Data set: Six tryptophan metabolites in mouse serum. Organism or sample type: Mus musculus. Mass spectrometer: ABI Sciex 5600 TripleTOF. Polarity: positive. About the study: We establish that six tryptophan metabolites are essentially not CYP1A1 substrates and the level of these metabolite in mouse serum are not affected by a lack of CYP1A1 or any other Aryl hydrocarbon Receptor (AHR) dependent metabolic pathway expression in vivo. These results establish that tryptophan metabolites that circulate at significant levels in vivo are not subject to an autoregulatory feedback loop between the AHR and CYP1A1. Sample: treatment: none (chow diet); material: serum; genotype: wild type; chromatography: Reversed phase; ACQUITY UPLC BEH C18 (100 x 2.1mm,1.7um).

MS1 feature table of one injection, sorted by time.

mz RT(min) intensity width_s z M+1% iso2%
502.2904 13.86 1.4e5 10 1 29 -
575.2534 13.86 1.1e4 23 - - -
524.2725 13.86 9.4e3 10 - - -
551.1030 13.86 7.3e3 13 - - -
613.8735 13.86 6.0e3 16 - - -
767.5100 13.86 5.5e3 10 - - -
723.4832 13.86 4.1e3 10 - - -
300.6331 13.86 3.5e3 18 - - -
569.1743 13.86 3.2e3 10 - - -
544.3372 13.90 2.0e6 10 1 37 6
478.2907 13.90 7.6e4 13 1 23 -
566.3182 13.90 5.7e4 16 1 27 -
526.9569 13.90 7.5e3 18 - - -
527.9684 13.90 7.4e3 13 - - -
560.7971 13.90 7.0e3 16 - - -
589.4359 13.90 6.8e3 18 - - -
559.2975 13.90 5.9e3 16 - - -
572.3007 13.90 5.2e3 18 - - -
520.3368 13.94 4.2e6 10 1 34 6
542.3200 13.94 1.3e5 10 1 28 -
807.9647 13.94 2.6e4 21 2 80 -
518.6893 13.94 2.4e4 10 - - -
548.2981 13.94 2.3e4 21 - - -
806.9625 13.94 1.3e4 21 2 95 -
502.3272 13.94 1.0e4 13 - - -
588.3693 13.94 8.1e3 21 - - -
288.6321 13.99 1.5e4 10 - - -
287.6319 13.99 1.1e4 10 2 26 -
957.6230 13.99 5.8e3 10 - - -
289.6305 13.99 5.6e3 18 - - -
630.4010 13.99 4.4e3 10 - - -
662.4300 13.99 3.4e3 23 - - -
648.9293 13.99 3.3e3 10 - - -
582.8896 14.03 7.7e3 10 - - -
607.3817 14.03 6.3e3 8 - - -
604.9044 14.03 6.3e3 8 2 69 -
585.3688 14.03 6.0e3 10 - - -
627.4196 14.03 5.6e3 16 - - -
681.3801 14.03 5.4e3 10 - - -
574.3753 14.03 4.5e3 18 - - -
